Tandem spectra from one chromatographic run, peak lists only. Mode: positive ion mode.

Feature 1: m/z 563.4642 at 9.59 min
310.310	55.9
309.324	15.6
299.305	17.0
282.280	59.4
281.299	13.7
238.120	10.6
237.112	52.5
210.124	15.8
209.117	100.0
207.102	13.1

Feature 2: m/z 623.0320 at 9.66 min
623.032	95.3
558.017	31.1
541.009	10.9
540.007	100.0
477.989	33.0
475.993	18.7
455.987	18.7
415.973	12.9
413.977	12.3
393.970	17.0

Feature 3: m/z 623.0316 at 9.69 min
623.032	100.0
558.016	33.8
541.007	11.4
540.005	97.1
477.989	39.3
475.994	20.9
455.987	18.4
415.971	16.0
413.978	14.9
393.969	19.6

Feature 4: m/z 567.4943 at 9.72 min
567.495	100.0
565.367	4.3
327.335	15.7
311.308	12.6
310.310	50.9
309.329	6.3
299.311	4.5
283.283	7.9
282.278	59.0
281.295	9.0

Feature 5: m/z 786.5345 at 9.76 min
663.455	26.4
608.394	15.9
607.391	41.2
552.335	15.4
551.329	42.0
496.274	8.3
495.265	32.6
184.073	9.4
125.082	17.5
124.087	100.0

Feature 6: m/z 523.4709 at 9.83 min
523.466	100.0
325.344	4.3
281.141	3.5
272.169	3.0
271.031	3.7
117.092	3.5

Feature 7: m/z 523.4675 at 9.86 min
523.470	100.0
520.358	4.6
283.284	5.5
237.120	5.3
226.178	5.0
177.056	4.4
139.048	4.2
123.041	6.9
109.078	5.3

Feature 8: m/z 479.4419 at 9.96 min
479.443	100.0
365.300	5.0
282.286	11.8
226.217	8.3
183.065	5.0

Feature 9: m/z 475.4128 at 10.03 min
473.342	5.1
251.046	4.8
205.122	8.6
164.114	6.3
163.111	31.5
150.063	8.4
149.059	39.0
121.066	7.7
108.059	5.2
107.050	100.0

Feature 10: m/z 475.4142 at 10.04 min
205.120	13.3
163.111	42.1
149.060	36.9
121.064	6.8
107.050	100.0

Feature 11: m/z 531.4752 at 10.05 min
516.454	10.4
515.449	9.9
219.175	12.8
205.119	7.0
203.145	7.1
163.112	36.4
149.060	49.9
147.079	6.6
108.053	8.6
107.050	100.0

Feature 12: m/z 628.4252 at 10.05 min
605.417	21.1
588.399	29.7
587.401	23.1
574.372	62.0
573.371	21.6
572.372	100.0
571.367	15.5
529.321	17.7
277.073	15.1
249.079	19.6

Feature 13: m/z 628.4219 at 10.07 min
588.405	40.9
587.400	19.6
574.367	47.8
573.375	32.3
572.372	100.0
571.364	18.1
530.327	17.3
529.323	21.9
277.073	25.3
249.081	21.5

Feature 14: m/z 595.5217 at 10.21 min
595.526	100.0
593.516	13.2
437.213	4.6
327.350	5.3
311.313	7.4
310.307	21.4
309.320	9.6
265.105	4.6
217.105	4.9
115.964	4.8

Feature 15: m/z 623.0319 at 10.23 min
623.032	98.1
558.018	34.2
541.007	12.1
540.006	100.0
477.989	37.9
475.994	25.2
455.987	22.5
413.977	13.5
393.971	21.4
331.956	11.5

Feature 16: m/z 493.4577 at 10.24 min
493.461	100.0
398.242	5.4
222.981	5.0
186.947	6.2
177.050	5.1
143.116	5.7
127.034	5.6

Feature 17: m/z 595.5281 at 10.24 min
595.526	100.0
593.506	23.2
327.333	5.5
311.315	11.0
311.299	8.0
310.312	37.6
201.001	6.1
173.130	5.5
156.097	6.4
137.097	6.5

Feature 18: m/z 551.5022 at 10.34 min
551.502	100.0
405.341	4.9
315.368	5.2
299.356	4.7
298.344	5.4
296.271	4.4
282.284	9.7
280.260	5.3
177.092	5.0
115.963	4.7

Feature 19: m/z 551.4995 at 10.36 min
551.498	100.0
311.177	3.8
299.343	6.2
299.053	4.3
298.343	4.0
283.264	4.7
282.280	6.2
250.187	3.8
209.082	4.9
133.975	7.8

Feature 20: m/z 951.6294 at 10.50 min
951.626	100.0
619.043	4.1
453.283	4.5
429.267	5.2
374.219	9.5
373.215	10.5
318.154	4.1
317.152	21.3

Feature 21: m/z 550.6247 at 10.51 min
550.625	100.0
507.987	6.4
398.950	6.3
297.304	8.4
177.177	5.7
145.998	5.5

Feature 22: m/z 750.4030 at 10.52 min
712.380	16.0
711.378	49.6
710.383	31.9
709.379	100.0
184.073	16.9

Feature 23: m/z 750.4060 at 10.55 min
712.383	12.6
711.380	52.2
710.384	49.2
709.381	100.0

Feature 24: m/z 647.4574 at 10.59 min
647.455	12.5
589.551	7.9
588.558	29.7
587.543	47.7
443.296	6.4
347.180	5.9
282.276	26.4
265.271	14.6
264.269	100.0
252.271	13.8

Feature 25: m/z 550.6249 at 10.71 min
550.633	100.0
548.064	5.1
195.100	4.1
193.086	4.2
137.059	4.1
135.006	4.7
115.963	6.1

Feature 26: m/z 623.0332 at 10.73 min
623.032	100.0
558.019	30.5
541.010	17.7
540.007	98.4
477.988	50.9
475.994	24.7
455.986	27.2
415.971	17.1
413.976	18.2
393.969	27.4

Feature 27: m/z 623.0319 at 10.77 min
623.032	100.0
558.018	36.6
540.006	84.3
477.989	42.7
475.990	14.6
455.988	22.9
415.973	9.5
413.975	11.7
393.973	21.3
351.961	11.0

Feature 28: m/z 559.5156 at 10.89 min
559.517	100.0
557.626	5.3
557.438	5.7
557.400	5.3
389.203	5.9
315.190	6.0
213.015	5.6
174.994	5.6
132.101	6.5

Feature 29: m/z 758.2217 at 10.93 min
429.090	22.6
415.034	20.6
359.028	62.4
355.067	41.3
300.062	23.4
299.062	100.0
239.094	41.5
225.040	34.4
184.072	24.3
167.056	61.9

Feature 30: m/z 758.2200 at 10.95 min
429.094	22.1
360.028	29.3
359.027	70.7
355.070	51.4
300.063	28.9
299.063	100.0
239.093	40.5
225.043	38.3
184.073	55.7
167.056	51.7

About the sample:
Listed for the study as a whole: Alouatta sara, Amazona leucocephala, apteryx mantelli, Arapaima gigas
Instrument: maXis
Run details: material: gall bladder; method: positive ESI, C18, maXis qTOF; extract: methanol (100%); order: passeriformes
Data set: BileAcid - AnimalExtracts 88 positive
Accession: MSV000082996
